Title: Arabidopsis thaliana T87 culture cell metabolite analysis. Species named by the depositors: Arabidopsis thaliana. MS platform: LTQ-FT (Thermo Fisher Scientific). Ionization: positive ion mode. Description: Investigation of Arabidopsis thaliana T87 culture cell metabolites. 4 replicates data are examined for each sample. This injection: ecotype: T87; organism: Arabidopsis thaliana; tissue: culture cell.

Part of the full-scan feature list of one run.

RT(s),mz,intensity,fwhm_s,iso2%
2641,699.367,1.5e4,11,-
2641,1380.901,4.5e3,8,-
2643,711.497,7.7e3,27,-
2643,391.284,6.5e3,6,-
2644,679.320,4.7e3,5,-
2645,1189.676,6.2e3,7,-
2646,250.209,5.2e3,11,-
2648,272.191,6.1e3,11,-
2649,207.159,3.1e3,5,-
2650,511.289,1.9e4,13,-
2651,489.307,1.1e4,12,-
2651,267.236,3.2e3,15,-
2652,506.333,2.7e4,11,-
2652,471.296,7.7e3,10,-
2652,223.476,3.8e3,4,-
2653,252.217,6.5e3,13,-
2653,295.268,5.5e3,9,-
2654,686.484,6.8e3,11,-
2655,712.500,4.1e3,13,-
2656,271.190,2.5e3,11,-
2659,252.216,5.8e3,9,-
2659,272.191,5.6e3,21,-
2659,708.467,3.6e3,13,-
2660,224.185,3.4e3,21,-
2664,708.490,5.1e3,14,-
2665,423.275,3.5e4,11,-
2665,271.188,3.4e4,35,-
2665,310.182,4.6e3,9,-
2666,625.320,4.5e4,12,-
2666,620.349,8.1e3,9,-
2666,625.304,6.0e3,12,-
2666,687.291,5.8e3,7,-
2666,710.482,3.0e3,10,-
2667,522.283,5.2e3,17,-
2667,295.267,4.9e3,13,-
2668,423.267,5.3e3,10,-
2668,424.271,3.0e3,10,-
2669,312.661,3.1e3,6,-
2673,266.232,1.9e4,55,-
2674,207.159,4.4e3,20,-
